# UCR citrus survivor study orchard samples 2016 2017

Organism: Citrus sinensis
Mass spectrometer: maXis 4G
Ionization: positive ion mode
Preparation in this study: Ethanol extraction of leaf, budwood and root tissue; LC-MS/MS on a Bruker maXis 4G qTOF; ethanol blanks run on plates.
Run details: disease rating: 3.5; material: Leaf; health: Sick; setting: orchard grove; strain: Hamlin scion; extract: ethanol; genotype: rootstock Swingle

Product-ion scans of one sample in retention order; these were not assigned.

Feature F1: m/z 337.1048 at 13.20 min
['85.101','7';'160.991','9';'184.888','11';'223.087','9';'240.271','6';'264.983','7';'268.847','10';'276.059','5';'279.076','12';'292.201','12';'296.337','12';'309.905','10';'335.149','6';'335.263','9';'337.110','100']

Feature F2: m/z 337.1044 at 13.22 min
['107.961','10';'135.112','13';'167.923','20';'190.899','12';'200.085','11';'211.162','14';'238.925','14';'252.015','10';'254.977','11';'267.012','11';'271.058','11';'280.006','11';'288.880','10';'295.132','11';'296.329','10';'335.160','17';'335.208','13';'337.106','100']

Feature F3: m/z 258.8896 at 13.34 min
['80.947','10';'90.976','100';'117.958','10';'159.038','14';'161.056','15';'188.059','11';'190.952','11';'192.869','12';'205.049','15';'217.049','21';'218.127','13';'229.049','11';'230.060','10';'230.885','8';'243.069','21';'243.116','16';'257.087','16';'257.267','24']

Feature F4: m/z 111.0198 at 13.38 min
['88.003','40';'97.010','100';'98.008','70';'100.949','5';'101.884','4';'106.014','51';'107.013','16';'108.095','5';'109.017','12']

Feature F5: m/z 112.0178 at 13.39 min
['88.003','21';'95.067','8';'97.009','100';'98.006','32';'98.029','4';'98.960','5';'99.006','16';'99.112','8';'100.012','33';'102.961','4';'106.015','97';'107.013','29';'107.877','3';'108.014','6';'109.022','17';'110.015','19';'110.073','3']

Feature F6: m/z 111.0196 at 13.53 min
['83.997','13';'88.003','29';'89.999','14';'97.009','100';'98.007','18';'102.879','12';'105.987','14';'106.015','50';'106.952','12';'109.015','9';'111.019','20']

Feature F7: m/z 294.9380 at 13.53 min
['82.941','10';'90.976','63';'158.965','25';'173.096','12';'183.068','11';'193.878','9';'209.023','12';'225.034','11';'226.916','9';'226.951','100';'227.956','19';'235.235','17';'254.283','21';'255.121','11';'256.263','11';'265.992','9';'293.137','25';'293.194','10']

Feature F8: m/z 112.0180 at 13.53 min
['78.999','8';'79.105','13';'86.061','5';'88.005','47';'89.004','15';'97.009','100';'98.007','17';'100.010','30';'101.013','6';'106.014','18';'107.012','59';'108.012','7';'109.017','5';'110.012','7']

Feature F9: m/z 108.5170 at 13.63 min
['93.344','100';'98.509','34';'108.519','75']

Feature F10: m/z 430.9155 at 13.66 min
['90.977','6';'140.073','6';'158.895','8';'158.963','21';'197.044','7';'198.975','6';'226.885','8';'226.951','100';'234.038','7';'246.840','7';'251.098','9';'284.810','6';'316.110','7';'344.179','8';'367.082','6';'428.239','11';'428.734','6';'429.291','6']

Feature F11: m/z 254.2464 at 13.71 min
['111.112','88';'112.118','55';'118.965','45';'186.995','70';'187.027','48';'195.209','79';'212.234','100';'213.107','55';'214.230','36']

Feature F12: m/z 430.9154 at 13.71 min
['90.939','15';'90.974','30';'158.963','42';'161.037','9';'176.053','12';'184.889','21';'190.886','12';'201.137','9';'222.972','11';'226.950','100';'229.926','13';'294.939','10';'337.103','11';'342.813','10';'362.938','13';'378.056','13';'393.152','9';'429.283','10']

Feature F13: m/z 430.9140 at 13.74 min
['80.944','14';'90.975','27';'96.920','8';'129.007','10';'158.969','25';'199.007','7';'218.925','8';'225.007','9';'226.950','100';'243.923','7';'363.193','9';'364.793','15';'369.982','9';'384.175','8';'384.800','8';'428.231','15';'428.730','14';'429.282','9']

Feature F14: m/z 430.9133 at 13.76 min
['83.089','8';'90.975','27';'107.959','9';'158.963','37';'163.109','13';'177.043','9';'184.885','12';'192.902','8';'197.027','10';'226.952','100';'260.940','10';'294.941','8';'294.977','8';'295.096','8';'372.874','8';'428.729','17';'429.302','12';'429.361','13']

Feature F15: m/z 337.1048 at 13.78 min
['80.945','45';'82.937','61';'167.038','67';'170.962','61';'183.026','73';'200.863','61';'226.947','67';'227.956','100';'248.064','61';'248.273','58';'265.128','55';'268.114','79';'288.980','52';'306.888','55';'318.961','82';'327.846','64';'335.014','55';'335.301','58']

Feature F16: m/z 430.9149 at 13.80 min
['80.948','9';'90.977','48';'158.963','45';'204.980','11';'206.995','17';'216.927','9';'226.950','100';'255.167','10';'262.978','11';'263.009','12';'294.932','20';'303.231','9';'366.991','15';'415.254','12';'428.309','12';'428.745','10';'429.276','14';'429.315','13']

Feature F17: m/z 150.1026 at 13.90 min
['80.948','43';'82.943','13';'123.969','10';'124.967','11';'133.083','14';'134.063','7';'135.066','10';'150.100','100']

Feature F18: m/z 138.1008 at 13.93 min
['116.962','6';'122.081','8';'138.101','100']

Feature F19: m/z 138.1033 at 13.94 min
['99.092','6';'138.102','100']

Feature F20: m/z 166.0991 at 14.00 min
['109.064','14';'123.094','17';'124.084','51';'125.082','48';'126.937','9';'139.981','8';'148.086','19';'166.097','100']

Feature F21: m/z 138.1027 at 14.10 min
['80.052','7';'80.948','8';'97.075','16';'98.072','7';'116.970','5';'138.101','100']

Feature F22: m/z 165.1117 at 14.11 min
['80.947','13';'83.061','15';'97.076','7';'100.035','9';'118.963','8';'119.973','10';'123.090','21';'124.082','19';'125.081','22';'136.960','6';'137.967','6';'146.036','9';'147.091','6';'147.961','7';'165.113','100']

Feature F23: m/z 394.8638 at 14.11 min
['90.976','73';'97.101','10';'120.990','12';'122.986','10';'130.965','10';'158.964','87';'159.970','17';'172.117','11';'176.032','10';'226.948','100';'230.043','10';'233.899','12';'252.137','12';'260.125','14';'279.065','11';'328.940','10';'393.152','10';'393.214','36']

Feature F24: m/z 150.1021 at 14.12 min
['80.922','5';'80.947','19';'82.942','6';'109.075','6';'110.068','8';'124.085','6';'132.085','7';'134.069','8';'150.101','100']

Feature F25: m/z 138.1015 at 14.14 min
['80.953','5';'111.086','8';'116.976','7';'118.959','7';'123.074','5';'135.051','5';'138.104','100']

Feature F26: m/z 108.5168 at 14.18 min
['80.937','100']

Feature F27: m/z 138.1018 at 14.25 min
['97.074','6';'138.101','100']

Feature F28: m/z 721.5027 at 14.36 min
['87.039','7';'148.994','8';'226.953','10';'247.059','7';'252.878','6';'318.045','8';'446.885','9';'459.308','9';'500.829','10';'501.060','6';'558.178','7';'575.479','12';'597.502','9';'605.729','7';'663.461','16';'664.461','9';'685.440','100';'686.429','30']

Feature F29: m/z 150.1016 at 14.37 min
['80.947','36';'82.065','12';'111.066','9';'132.079','10';'133.078','11';'148.091','10';'150.100','100']

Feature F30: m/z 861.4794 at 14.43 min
['226.952','2';'270.987','6';'288.996','2';'301.219','2';'323.196','2';'329.028','7';'390.787','1';'583.251','12';'583.303','2';'584.250','5';'585.259','2';'585.442','2';'605.236','14';'606.251','3';'607.238','4';'609.148','1';'622.735','1';'861.478','100']

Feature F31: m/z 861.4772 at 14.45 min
['158.964','2';'182.968','2';'208.076','2';'226.952','4';'270.985','6';'301.212','2';'323.191','2';'329.029','5';'420.889','2';'424.768','2';'583.255','8';'584.256','4';'585.256','2';'605.239','18';'606.240','2';'607.231','3';'639.493','2';'861.478','100']

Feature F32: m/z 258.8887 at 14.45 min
['90.945','10';'90.976','100';'118.966','6';'171.006','11';'173.073','6';'190.899','14';'197.018','7';'201.054','9';'201.116','10';'206.093','9';'213.110','9';'229.045','20';'232.125','6';'242.098','6';'256.901','7';'256.942','7';'257.075','7';'257.106','7']

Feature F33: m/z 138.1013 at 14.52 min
['80.924','5';'82.051','7';'93.044','11';'97.076','8';'98.087','8';'99.077','9';'120.065','9';'121.089','8';'122.082','11';'138.101','100']

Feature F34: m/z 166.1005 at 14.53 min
['79.054','6';'81.034','9';'83.062','6';'124.085','38';'125.082','24';'125.103','6';'126.085','6';'148.086','8';'149.059','6';'149.083','10';'155.089','5';'166.100','100']

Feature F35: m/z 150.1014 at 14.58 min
['80.948','19';'91.053','8';'107.072','9';'110.060','5';'110.086','10';'111.091','7';'150.104','100']

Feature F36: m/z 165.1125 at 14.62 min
['83.059','7';'84.964','5';'94.064','3';'119.976','2';'121.074','5';'124.086','19';'124.165','2';'125.081','14';'137.091','4';'145.055','4';'147.091','14';'148.089','6';'149.086','3';'154.937','4';'165.111','100']

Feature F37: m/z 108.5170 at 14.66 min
['87.004','13';'88.005','5';'89.008','10';'95.009','7';'96.010','19';'97.009','22';'97.993','3';'98.013','100';'98.946','4';'106.014','11']

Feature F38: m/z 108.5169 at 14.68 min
['77.998','5';'86.006','21';'87.004','75';'87.991','3';'89.950','4';'90.937','5';'95.011','3';'95.029','8';'96.008','57';'97.010','9';'97.062','4';'98.013','100';'99.011','9';'100.018','7';'100.943','9';'103.954','5';'104.999','4';'106.015','17']

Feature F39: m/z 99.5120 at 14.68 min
['74.935','2';'87.004','12';'88.004','22';'88.022','6';'89.002','5';'91.010','3';'92.947','4';'96.009','3';'97.009','100';'97.049','3';'98.008','10']

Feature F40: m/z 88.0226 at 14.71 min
['79.017','32';'86.006','100';'86.024','32';'88.021','47']

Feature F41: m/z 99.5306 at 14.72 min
['74.930','5';'79.000','9';'86.941','8';'87.004','72';'87.102','5';'88.004','28';'88.021','23';'90.947','24';'92.002','5';'93.072','6';'96.009','100';'96.981','8';'97.009','97';'97.028','37';'98.004','10']

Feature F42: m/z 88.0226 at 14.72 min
['77.998','57';'81.998','26';'82.015','29';'86.006','100']

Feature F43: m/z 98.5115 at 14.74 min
['77.996','3';'78.999','3';'86.007','7';'87.004','100';'88.005','7';'88.024','6';'90.106','2';'90.947','10';'92.948','3';'95.010','15';'95.029','3';'96.009','93';'96.966','3';'97.009','18']

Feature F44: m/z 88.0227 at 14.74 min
['77.999','35';'84.500','25';'86.005','100']

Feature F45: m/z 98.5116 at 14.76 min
['74.953','1';'78.000','8';'86.005','6';'86.921','1';'87.003','89';'87.028','1';'88.003','6';'95.011','3';'95.985','2';'96.009','100';'96.086','1';'96.122','2';'97.010','5']

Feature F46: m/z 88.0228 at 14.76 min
['74.939','19';'77.998','70';'85.983','20';'86.006','100']

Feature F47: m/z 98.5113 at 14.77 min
['77.998','4';'79.021','1';'80.906','1';'82.988','1';'86.004','4';'87.003','100';'87.024','1';'88.007','2';'90.008','1';'90.947','7';'95.011','4';'96.009','87';'97.010','5']

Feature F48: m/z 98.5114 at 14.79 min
['77.999','6';'82.997','1';'86.005','5';'87.004','100';'87.052','2';'87.086','1';'88.004','3';'90.947','5';'95.010','1';'95.989','1';'96.009','99';'97.007','2']

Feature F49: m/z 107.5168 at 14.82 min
['77.004','23';'86.005','100';'87.003','36';'88.020','10';'90.899','7';'95.014','19';'95.031','11';'96.007','18';'97.008','14';'98.014','8';'104.016','10';'104.037','11']

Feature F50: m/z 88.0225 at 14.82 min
['77.950','20';'77.982','17';'77.997','39';'83.058','18';'86.006','100']

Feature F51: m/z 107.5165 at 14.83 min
['78.998','24';'86.005','91';'87.002','48';'88.951','17';'89.061','16';'90.901','33';'95.011','100';'95.029','42';'96.010','24';'97.954','17';'97.979','15';'98.011','60';'98.106','15';'104.014','31';'104.036','24']

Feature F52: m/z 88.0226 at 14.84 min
['77.998','32';'86.006','100']

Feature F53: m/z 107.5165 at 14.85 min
['86.005','100';'87.002','19';'88.951','12';'90.946','9';'93.019','10';'95.010','73';'96.010','42';'97.008','18';'97.948','7';'98.996','15';'100.941','11']

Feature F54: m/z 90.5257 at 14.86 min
['77.997','3';'79.017','7';'80.021','1';'87.003','100';'87.050','2';'88.006','7';'88.022','20';'88.081','1']

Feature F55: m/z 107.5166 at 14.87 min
['77.003','13';'81.998','17';'86.006','100';'87.004','20';'88.952','10';'95.009','50';'95.044','25';'95.069','22';'96.006','10';'98.014','36';'98.129','25';'104.003','20';'104.018','17']

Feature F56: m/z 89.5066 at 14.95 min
['77.998','3';'78.987','1';'86.007','5';'87.004','100']

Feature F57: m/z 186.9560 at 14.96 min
['90.947','17';'107.949','13';'113.965','16';'114.970','45';'117.976','15';'118.943','38';'120.928','12';'121.972','12';'123.949','25';'131.975','16';'135.944','32';'136.953','47';'145.928','13';'154.954','14';'163.941','48';'181.951','100';'184.945','13';'184.968','16']

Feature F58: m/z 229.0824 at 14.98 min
['91.051','5';'114.971','7';'118.940','3';'128.948','4';'131.045','4';'136.947','5';'141.975','3';'146.958','4';'155.049','4';'157.061','5';'163.940','18';'181.949','22';'185.062','4';'186.955','17';'187.040','10';'199.042','4';'204.964','18';'229.086','100']

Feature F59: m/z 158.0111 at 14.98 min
['90.946','54';'97.968','61';'106.989','23';'107.959','14';'111.025','13';'112.973','12';'113.964','88';'114.970','77';'117.934','19';'125.003','87';'128.952','68';'131.970','29';'133.951','30';'135.947','95';'141.959','23';'145.938','19';'146.960','40';'153.953','100']
